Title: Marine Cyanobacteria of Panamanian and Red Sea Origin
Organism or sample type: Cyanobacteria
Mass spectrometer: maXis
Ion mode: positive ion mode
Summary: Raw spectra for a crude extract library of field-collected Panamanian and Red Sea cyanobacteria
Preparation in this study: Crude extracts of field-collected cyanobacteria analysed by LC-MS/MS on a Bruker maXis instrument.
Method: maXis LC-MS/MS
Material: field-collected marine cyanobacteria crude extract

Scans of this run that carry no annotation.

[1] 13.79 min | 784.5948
146.118 11
189.090 8
205.082 8
215.070 7
233.081 25
234.084 6
251.092 19
261.075 11
269.100 6
279.085 100
297.096 44
353.161 8
354.222 11
356.214 6
421.255 7
465.286 8
505.285 7
617.396 22
677.421 17
729.522 8
730.526 7
782.576 8

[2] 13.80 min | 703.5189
105.066 4
146.116 9
166.095 4
279.093 5
279.197 5
325.192 4
367.137 13
461.251 8
462.259 4
479.258 34
480.262 14
519.361 5
591.385 100
592.389 50
593.385 16
645.509 5
647.450 5
700.558 5
700.603 6
701.495 6
701.552 7
701.666 4

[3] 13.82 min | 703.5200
122.095 3
146.115 4
309.129 3
349.121 4
367.131 9
368.134 3
461.244 11
462.254 3
479.260 30
480.264 8
535.323 3
536.324 4
591.383 100
592.385 43
593.396 7
647.434 3
701.443 3

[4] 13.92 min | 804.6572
122.097 100
146.118 14
165.126 34
325.090 16
330.162 21
543.384 15
543.878 17
544.374 25
544.872 29
800.585 14
802.565 19
802.623 19
804.657 59

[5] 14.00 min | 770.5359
106.108 6
108.080 100
109.076 12
111.089 4
228.200 6
551.324 6
552.321 5
607.370 6
663.443 15
664.450 4
667.460 4
725.375 7
726.381 9
727.367 12
728.380 4
762.277 5
767.536 4
768.608 4
770.527 10

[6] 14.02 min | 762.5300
100.074 14
102.126 7
439.203 13
440.212 7
495.264 69
496.264 26
497.267 5
551.325 41
552.329 19
607.390 14
608.391 5
609.393 5
663.131 3
663.451 100
664.457 55
665.458 14
725.373 14
726.376 4
727.366 4
759.574 5
760.584 4
762.522 8

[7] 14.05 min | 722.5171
439.201 4
495.265 9
496.267 6
551.328 7
552.329 3
607.388 2
663.453 15
664.456 6
665.459 3
685.435 100
686.437 25

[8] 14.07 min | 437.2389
435.220 14
437.234 100

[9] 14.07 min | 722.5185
439.200 2
495.263 9
496.265 2
551.326 4
663.451 10
664.455 6
685.434 100
686.437 29
703.439 2
722.523 2

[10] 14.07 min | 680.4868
122.095 5
253.068 8
301.210 8
316.238 7
439.202 36
440.205 18
495.264 100
496.269 36
497.269 8
551.323 39
551.765 5
552.323 19
553.320 7
607.385 25
608.402 12
663.452 87
664.456 54
665.460 42
666.453 7
677.428 8
677.473 22
678.478 7

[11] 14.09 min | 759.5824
94.063 4
100.074 3
405.180 2
406.185 1
423.197 2
424.196 2
439.203 2
495.266 8
496.267 4
535.323 9
536.323 3
551.328 11
552.323 3
607.393 3
647.448 23
648.452 7
649.450 3
649.515 2
663.451 12
664.452 6
757.603 2
759.572 100

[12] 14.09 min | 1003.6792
303.125 8
315.119 8
331.118 7
332.123 9
333.127 8
349.128 7
350.130 7
377.121 23
395.141 10
434.178 10
451.307 6
831.525 5
940.690 6
941.692 9
943.641 18
944.647 11
945.661 9
999.700 9
1000.707 44
1001.711 38
1001.869 6
1003.665 100

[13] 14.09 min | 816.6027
111.960 7
150.127 16
151.131 8
334.131 6
376.352 8
475.214 6
492.337 9
493.335 8
519.246 8
536.248 8
537.254 10
538.253 8
574.349 7
604.454 14
685.416 11
685.451 7
704.471 9
705.470 7
706.470 9
813.623 12
814.653 7
816.593 100

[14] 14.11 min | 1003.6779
269.116 5
303.125 6
313.112 6
332.125 7
337.132 9
349.131 8
359.111 13
377.125 24
378.129 12
395.137 7
396.145 8
433.183 9
434.179 7
451.204 9
940.682 6
941.713 8
943.654 17
944.656 16
945.655 6
1000.707 36
1001.711 21
1003.674 100

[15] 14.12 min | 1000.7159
287.127 8
313.106 10
333.130 10
337.127 11
341.111 9
377.122 30
395.130 13
396.131 8
434.177 10
451.187 9
831.532 11
888.557 8
888.598 8
891.563 8
892.545 10
940.698 9
943.651 19
946.688 8
996.728 9
997.701 35
998.702 24
1000.709 100

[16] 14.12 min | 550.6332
311.308 8
481.264 12
509.380 5
547.505 10
550.630 100

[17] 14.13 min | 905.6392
245.100 19
321.097 20
339.110 42
547.271 18
548.273 16
575.263 49
576.266 29
607.250 24
608.262 19
609.272 21
625.264 25
661.305 26
662.306 16
731.468 16
733.488 14
745.424 13
791.487 13
845.612 16
902.631 12
902.723 14
903.625 59
905.633 100

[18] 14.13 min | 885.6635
146.116 28
225.145 13
285.870 9
398.214 9
487.243 9
515.240 15
533.250 27
547.274 10
559.345 9
575.264 24
576.269 17
592.263 15
593.273 39
594.274 8
595.284 9
607.297 11
608.280 13
609.263 9
869.573 10
883.682 12
883.737 9
885.657 100

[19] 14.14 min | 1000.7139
303.124 9
313.109 10
331.117 15
332.116 8
337.125 9
344.177 11
359.108 15
377.125 32
388.180 9
395.135 32
433.191 9
434.166 9
451.195 15
891.529 12
937.694 10
940.687 11
943.647 24
944.654 12
997.496 13
997.701 16
998.695 25
1000.709 100
